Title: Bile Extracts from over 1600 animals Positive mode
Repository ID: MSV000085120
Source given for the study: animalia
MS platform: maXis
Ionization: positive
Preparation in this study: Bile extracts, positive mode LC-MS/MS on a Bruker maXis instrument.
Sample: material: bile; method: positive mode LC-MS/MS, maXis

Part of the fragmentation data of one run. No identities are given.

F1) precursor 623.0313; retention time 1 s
strong (>30%): 477.989 540.005 623.030
medium (5-30%): 289.942 331.950 351.961 393.971 413.975 415.971 455.989 457.981 475.994 541.009 558.016

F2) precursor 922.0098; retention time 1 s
strong (>30%): 922.014
weak (<5%): 301.131 443.049 473.875 516.960 677.988 791.709

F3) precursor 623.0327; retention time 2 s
strong (>30%): 477.990 540.006 558.017 623.031
medium (5-30%): 289.941 331.952 351.959 393.971 413.974 415.972 455.987 457.987 475.995 541.012

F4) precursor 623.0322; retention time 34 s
strong (>30%): 477.986 540.007 558.016 623.033
medium (5-30%): 289.944 331.953 351.959 393.968 413.973 415.973 455.989 457.980 475.995 541.011

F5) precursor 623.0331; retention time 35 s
strong (>30%): 477.989 540.006 558.017 623.034
medium (5-30%): 289.943 331.953 351.960 393.971 413.977 415.971 455.986 475.992 478.990 541.008

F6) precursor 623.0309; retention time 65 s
strong (>30%): 477.989 540.005 558.017 623.033
medium (5-30%): 289.943 331.953 351.961 393.969 413.976 415.973 455.987 457.985 475.994 541.014

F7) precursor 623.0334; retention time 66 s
strong (>30%): 477.988 540.007 558.020 623.032
medium (5-30%): 289.944 331.955 351.954 393.970 413.976 415.970 455.987 457.982 475.992 541.010

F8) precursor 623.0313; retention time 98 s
strong (>30%): 477.990 540.007 558.017 623.032
medium (5-30%): 289.942 331.955 351.959 393.971 413.977 415.969 455.988 457.978 475.993 541.011

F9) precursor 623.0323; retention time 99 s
strong (>30%): 477.991 540.005 558.018 623.032
medium (5-30%): 289.943 331.954 351.959 393.969 413.978 415.972 455.986 457.985 475.995 541.007

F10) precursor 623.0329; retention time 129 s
strong (>30%): 477.990 540.005 558.017 623.033
medium (5-30%): 289.944 331.952 351.956 393.969 413.978 415.972 455.987 457.981 475.994 541.012

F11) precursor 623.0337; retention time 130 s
strong (>30%): 477.990 540.007 558.017 623.032
medium (5-30%): 289.947 331.954 351.961 393.970 413.978 415.971 455.987 457.985 475.993 541.006

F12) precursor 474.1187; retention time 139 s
strong (>30%): 238.028 298.087
medium (5-30%): 206.004 239.027 240.021 241.022 255.026 256.034 257.048 280.068 298.053 321.206
weak (<5%): 213.107 466.547

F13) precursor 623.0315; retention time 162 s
strong (>30%): 477.990 540.006 558.015 623.032
medium (5-30%): 289.941 331.951 351.958 393.969 413.977 415.971 455.987 457.985 475.994 541.012

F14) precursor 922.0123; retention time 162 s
strong (>30%): 301.073 922.013
weak (<5%): 146.070 301.006 301.145 302.080 303.044 303.069 342.100 565.970 622.042 677.953 707.040 789.994

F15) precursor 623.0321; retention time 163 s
strong (>30%): 477.988 540.005 558.015 623.032
medium (5-30%): 269.938 289.940 331.952 351.959 393.971 413.976 415.973 455.986 475.991 541.012

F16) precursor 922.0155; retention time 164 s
strong (>30%): 922.015
medium (5-30%): 301.075
weak (<5%): 226.037 248.057 301.146 302.070 308.122 404.493 565.466 644.023 677.960 790.037

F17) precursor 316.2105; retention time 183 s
strong (>30%): 99.083 316.210
medium (5-30%): 100.089 129.106 131.084 144.086 144.102 173.116 239.129 240.097 255.118 257.142 258.146 272.081

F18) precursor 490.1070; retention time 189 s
strong (>30%): 282.053 314.079
medium (5-30%): 129.104 221.951 221.999 254.019 255.022 283.057 315.082 316.077
weak (<5%): 112.079 136.075 175.042 313.957

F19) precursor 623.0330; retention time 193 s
strong (>30%): 477.988 540.006 558.016 623.031
medium (5-30%): 289.944 331.951 351.956 393.968 413.980 415.969 455.987 457.979 475.994 541.008

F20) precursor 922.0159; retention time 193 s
strong (>30%): 922.013
weak (<5%): 221.120 241.071 299.141 301.126 328.184 525.546 542.071 658.077 677.964 767.730 789.944 789.997 917.716

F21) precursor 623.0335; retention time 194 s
strong (>30%): 477.989 540.006 558.017 623.032
medium (5-30%): 289.940 331.950 351.960 393.968 413.978 415.975 455.987 457.981 475.992 541.010

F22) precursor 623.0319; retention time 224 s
strong (>30%): 393.970 477.989 540.006 558.017 623.033
medium (5-30%): 289.942 331.953 351.960 413.977 415.971 455.987 457.985 475.993 541.012

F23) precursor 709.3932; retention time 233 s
strong (>30%): 215.139 233.162 261.162
medium (5-30%): 120.079 167.080 185.091 215.095 216.130 234.160 235.107 302.170 303.177 408.228 468.281

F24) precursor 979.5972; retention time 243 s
strong (>30%): 462.271 464.282
medium (5-30%): 337.253 412.287 430.289 460.257 463.255 465.233 465.288 466.278 478.257 480.207 480.274 482.295

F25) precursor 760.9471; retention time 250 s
strong (>30%): 464.282 522.287
medium (5-30%): 184.074 465.286 466.284 482.294 486.263 487.267 504.274 523.289
weak (<5%): 148.005 339.266 505.277 524.287

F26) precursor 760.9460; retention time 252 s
strong (>30%): 462.266 464.280 465.284
medium (5-30%): 337.252 463.269 466.281 480.277 481.280 482.291 498.289 522.285
weak (<5%): 338.256 339.266 516.300

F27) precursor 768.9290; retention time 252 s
strong (>30%): 462.266 463.268 480.276
medium (5-30%): 337.252 338.256 464.278 465.280 481.280 482.281 498.287 499.290 516.297 522.288 538.279

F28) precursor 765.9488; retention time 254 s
strong (>30%): 462.265 463.269 480.276
medium (5-30%): 337.250 464.273 481.280 498.287 499.289 516.298
weak (<5%): 319.243 338.255 465.274 482.279 517.302

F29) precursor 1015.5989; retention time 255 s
strong (>30%): 462.266 480.276
medium (5-30%): 337.250 463.269 464.274 481.279 498.287 499.290 516.297
weak (<5%): 338.254 465.277 482.281

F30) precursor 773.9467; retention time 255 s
strong (>30%): 462.266 480.276
medium (5-30%): 337.252 463.269 464.265 481.278 498.286 499.291 516.299
weak (<5%): 338.256 482.277 517.301 538.282

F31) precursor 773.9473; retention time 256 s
strong (>30%): 462.265 480.276
medium (5-30%): 337.251 463.269 464.268 481.281 498.286 499.287 516.303
weak (<5%): 319.241 338.254 482.276 538.282

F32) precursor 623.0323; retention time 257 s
strong (>30%): 477.987 540.005 558.016 623.032
medium (5-30%): 289.942 331.953 351.959 393.969 413.976 415.972 455.986 457.983 475.992 541.008

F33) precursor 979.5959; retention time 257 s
strong (>30%): 462.266 480.274
medium (5-30%): 335.235 337.251 338.254 410.271 428.277 446.290 447.297 463.269 464.273 481.279 498.288 516.297

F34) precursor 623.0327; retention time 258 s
strong (>30%): 477.990 540.006 558.018 623.032
medium (5-30%): 289.944 331.954 351.959 393.970 413.975 415.973 455.987 457.984 475.991 541.010

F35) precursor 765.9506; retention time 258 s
strong (>30%): 462.266 463.271 480.276
medium (5-30%): 337.251 464.275 465.278 481.278 498.288 499.293 516.306
weak (<5%): 338.250 482.271 500.290 538.273

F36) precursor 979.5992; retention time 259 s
strong (>30%): 462.266 464.279 480.278
medium (5-30%): 337.247 428.267 446.299 447.292 462.178 463.269 465.281 481.289 498.290 516.300 538.268

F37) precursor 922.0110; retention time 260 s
strong (>30%): 922.010
medium (5-30%): 462.263 464.289 480.278
weak (<5%): 337.253 338.262 462.189 463.275 481.277 498.291 516.294 538.276 613.227 790.000

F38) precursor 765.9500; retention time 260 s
strong (>30%): 462.265 480.275
medium (5-30%): 184.073 337.248 463.270 464.270 480.209 481.271 482.280 498.283 499.285 516.300 538.272
weak (<5%): 517.308

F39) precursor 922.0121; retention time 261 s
strong (>30%): 462.267 922.010
medium (5-30%): 463.263 480.275 498.286
weak (<5%): 126.020 275.233 337.226 337.253 462.149 464.281 481.274 516.303 677.985

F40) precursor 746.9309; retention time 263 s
strong (>30%): 480.277 481.280
medium (5-30%): 126.022 337.252 355.264 462.267 464.279 482.277 496.273 498.287 499.293
weak (<5%): 463.271 465.284

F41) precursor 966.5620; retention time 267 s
strong (>30%): 464.281 480.276
medium (5-30%): 126.022 337.250 355.258 462.266 463.271 465.285 481.278 482.280 496.271 497.275 498.283 499.286

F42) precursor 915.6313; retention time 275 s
strong (>30%): 412.283 430.293
medium (5-30%): 319.240 337.251 338.255 413.287 414.296 428.314 431.297 448.303 466.313
weak (<5%): 432.304 449.308 467.320

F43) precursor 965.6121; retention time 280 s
strong (>30%): 412.282 413.287 430.292 464.281
medium (5-30%): 337.249 414.299 431.294 448.307 449.308 465.289 466.314 482.294
weak (<5%): 319.243 522.286

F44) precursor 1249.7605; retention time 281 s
strong (>30%): 464.281 482.292 500.306 999.602 1000.611
medium (5-30%): 465.286 466.285 483.296 484.292 501.312 502.308 522.288 1001.605 1002.612

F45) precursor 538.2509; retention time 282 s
strong (>30%): 538.252
medium (5-30%): 184.074 185.076 502.222 520.236 521.243
weak (<5%): 104.107 148.003 484.248 503.245 519.346 522.249 536.216 536.240

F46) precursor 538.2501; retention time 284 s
strong (>30%): 538.250
medium (5-30%): 184.075 185.079 502.225 520.235 521.249
weak (<5%): 104.109 105.110 125.000 148.004 503.227 518.326 522.240 536.214

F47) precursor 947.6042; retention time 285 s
strong (>30%): 464.281
medium (5-30%): 465.284 466.282 482.291 500.302
weak (<5%): 339.269 483.296

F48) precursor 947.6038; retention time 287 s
strong (>30%): 464.280
medium (5-30%): 465.285 466.284 482.291 500.303
weak (<5%): 339.266 483.295

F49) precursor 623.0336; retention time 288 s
strong (>30%): 477.988 540.006 558.018 623.033
medium (5-30%): 289.942 331.955 351.958 393.969 413.975 415.974 455.987 457.986 475.994 541.008

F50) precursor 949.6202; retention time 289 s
strong (>30%): 464.281
medium (5-30%): 339.263 448.303 465.284 466.282 482.291 500.301
weak (<5%): 483.298 502.309

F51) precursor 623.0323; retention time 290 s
strong (>30%): 477.991 540.007 558.019 623.033
medium (5-30%): 287.948 289.946 331.954 351.960 393.970 413.979 415.972 455.986 475.993 541.011

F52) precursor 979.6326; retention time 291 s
strong (>30%): 464.281
medium (5-30%): 339.269 444.308 445.314 462.319 465.285 466.287 478.263 482.289 500.306 502.315
weak (<5%): 463.318 483.299 503.315

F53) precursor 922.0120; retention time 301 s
strong (>30%): 472.301
medium (5-30%): 414.298 415.303 473.306
weak (<5%): 474.309

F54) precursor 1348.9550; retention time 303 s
strong (>30%): 414.299 432.309 450.319
medium (5-30%): 415.302 433.313 451.324 899.637 900.642
weak (<5%): 434.316 452.326 901.637

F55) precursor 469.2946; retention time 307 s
strong (>30%): 339.267 414.298 415.302
medium (5-30%): 161.134 201.163 211.151 215.178 229.195 321.257 340.267 397.273 416.306 454.290
weak (<5%): 252.158

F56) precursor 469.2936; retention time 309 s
strong (>30%): 414.298
medium (5-30%): 147.116 158.082 201.162 213.163 215.179 238.146 321.260 339.262 340.269 397.266 415.295 454.294 467.277

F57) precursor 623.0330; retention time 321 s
strong (>30%): 477.987 540.007 558.015 623.034
medium (5-30%): 289.942 331.954 351.957 393.969 413.975 415.974 455.989 457.986 475.995 541.009

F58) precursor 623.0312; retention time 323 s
strong (>30%): 477.991 540.006 558.015 623.033
medium (5-30%): 289.941 331.951 351.964 393.966 413.975 415.973 455.987 457.977 475.997 541.010

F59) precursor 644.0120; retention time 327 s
strong (>30%): 335.215
medium (5-30%): 132.983 184.069 199.021 238.993 331.192 332.190 335.135 336.231 337.217 469.330 555.273 573.279 644.016

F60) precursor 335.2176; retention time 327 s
strong (>30%): 335.216
medium (5-30%): 111.094 122.094 129.070 130.094 147.083 175.031 185.122 261.216 277.214 287.107 296.151 320.291

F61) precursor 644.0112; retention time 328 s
strong (>30%): 335.218
medium (5-30%): 151.079 184.079 336.224 471.350 539.264
weak (<5%): 150.096 175.065 191.104 205.124 331.196 453.332 573.284 644.011

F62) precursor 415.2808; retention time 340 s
strong (>30%): 415.280
medium (5-30%): 119.081 131.085 133.095 135.116 147.124 159.118 161.132 177.167 184.070 185.132 215.176 255.208 413.255

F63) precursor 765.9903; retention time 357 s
strong (>30%): 104.108 184.073 459.246 518.320 519.319
medium (5-30%): 185.073 460.247 478.323 496.338 497.340 522.354 544.337
weak (<5%): 105.110 520.334

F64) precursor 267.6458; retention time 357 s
strong (>30%): 184.072 216.980 228.977
medium (5-30%): 98.983 104.110 112.994 125.001 131.000 149.013 172.955 190.925 190.953 198.969 258.041

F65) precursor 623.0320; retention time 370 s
strong (>30%): 477.989 540.006 558.019 623.033
medium (5-30%): 184.077 289.941 331.955 351.960 393.974 413.975 415.966 455.986 475.990 541.010

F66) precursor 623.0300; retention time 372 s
strong (>30%): 477.988 540.006 623.032
medium (5-30%): 289.944 290.928 331.957 351.951 393.968 413.976 415.974 455.987 475.990 541.004 558.019

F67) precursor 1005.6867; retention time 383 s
strong (>30%): 524.369 525.374
medium (5-30%): 104.108 184.073 506.359 526.376

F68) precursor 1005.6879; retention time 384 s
strong (>30%): 184.073 524.367 525.372
medium (5-30%): 104.107 506.358 526.375

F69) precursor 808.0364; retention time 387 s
strong (>30%): 104.107 487.276 546.351 547.355
medium (5-30%): 184.074 488.281
weak (<5%): 146.985 548.357

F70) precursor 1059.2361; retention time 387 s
strong (>30%): 524.370 525.374 546.355
medium (5-30%): 104.107 487.273 506.356 524.271 547.356 548.328 548.363 1047.734 1048.735
weak (<5%): 546.240 1049.724

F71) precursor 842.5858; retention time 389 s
strong (>30%): 104.107 487.277 546.351
medium (5-30%): 146.981 184.072 488.281 489.288 547.357 548.363
weak (<5%): 546.229

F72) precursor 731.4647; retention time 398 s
strong (>30%): 184.073 731.465
medium (5-30%): 185.079

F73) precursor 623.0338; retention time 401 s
strong (>30%): 477.992 540.006 558.015 623.033
medium (5-30%): 283.016 331.955 341.305 351.960 393.968 413.972 415.975 455.983 475.994 541.008

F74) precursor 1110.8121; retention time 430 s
strong (>30%): 723.491 782.567 783.572
medium (5-30%): 146.982 577.524 599.499 724.495 784.577
weak (<5%): 600.503 725.506

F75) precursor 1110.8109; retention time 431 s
strong (>30%): 723.492 782.567 783.567
medium (5-30%): 146.981 599.500 600.507 724.496 782.421 784.577
weak (<5%): 577.503 725.492 778.536 782.343 810.592

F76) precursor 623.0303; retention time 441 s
strong (>30%): 477.991 540.004 558.019 623.035
medium (5-30%): 184.072 289.940 331.952 393.972 413.975 415.968 455.984 475.996 541.013 557.971

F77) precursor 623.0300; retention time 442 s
strong (>30%): 477.986 540.007 623.031
medium (5-30%): 289.944 331.955 351.958 373.961 393.970 413.974 415.968 455.988 475.990 541.004 558.012

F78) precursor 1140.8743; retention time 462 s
strong (>30%): 782.568 783.572
medium (5-30%): 146.983 184.073 577.520 599.495 600.499 723.493 724.490 784.580
weak (<5%): 760.590 783.442 785.582 808.585

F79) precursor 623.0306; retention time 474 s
strong (>30%): 477.992 540.007 558.018 623.028
medium (5-30%): 290.931 291.936 331.955 351.961 393.967 413.967 415.974 455.981 475.989 541.002

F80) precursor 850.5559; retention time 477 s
strong (>30%): 146.983 184.073 599.495 723.492 782.564 783.567
medium (5-30%): 185.079 577.523 578.527 600.506 601.503 724.495 725.517 784.558

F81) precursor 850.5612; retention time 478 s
strong (>30%): 146.981 184.075 599.496 723.491 724.496 782.570 783.572
medium (5-30%): 467.254 577.521 600.431 600.497 725.486 782.473 784.571

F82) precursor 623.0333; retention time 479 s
strong (>30%): 393.969 477.988 540.003 558.019 623.030
medium (5-30%): 289.945 331.953 373.971 395.959 413.973 415.973 455.985 475.991 541.015

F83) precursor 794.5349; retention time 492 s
strong (>30%): 184.073
medium (5-30%): 146.982 185.075 611.462 612.469 613.480 735.461 736.459 737.471 794.532
weak (<5%): 186.077 599.501 614.469 735.379

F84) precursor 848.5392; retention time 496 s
strong (>30%): 146.982 184.072 597.484 599.497 721.477 723.497 780.549 781.550 782.567
medium (5-30%): 575.498 577.524 598.487 722.471 783.575

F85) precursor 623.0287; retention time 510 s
strong (>30%): 393.976 477.982 540.006 623.033
medium (5-30%): 291.938 311.948 329.953 331.955 413.973 415.971 455.973 455.997 475.995 558.021

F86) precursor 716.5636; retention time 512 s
strong (>30%): 184.072 264.267
medium (5-30%): 252.270 264.218 265.270 282.275 506.481 518.474 518.497 519.507 577.526
weak (<5%): 265.194 283.278 536.500

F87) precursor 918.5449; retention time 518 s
strong (>30%): 146.982 597.485 599.500 721.473 723.489 780.562 781.566 782.564
medium (5-30%): 598.468 600.488 724.496 781.510 783.578 784.572

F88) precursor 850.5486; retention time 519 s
strong (>30%): 146.982 184.072 599.491 721.478 780.549 782.569 783.568
medium (5-30%): 577.513 597.488 598.483 600.508 723.491 724.492 781.553

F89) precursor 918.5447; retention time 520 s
strong (>30%): 146.981 723.498 780.560 782.565
medium (5-30%): 165.001 575.498 577.520 597.484 598.486 599.504 721.471 725.475 781.556 783.568

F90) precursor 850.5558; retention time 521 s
strong (>30%): 146.980 184.073 597.485 599.501 723.496 780.543 782.570 783.571
medium (5-30%): 577.521 598.496 600.502 721.482 724.495 781.560

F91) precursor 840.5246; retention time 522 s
strong (>30%): 146.984 184.072 782.578
medium (5-30%): 577.510 597.479 598.493 599.487 600.507 722.502 723.456 724.497 780.558 781.559 783.521
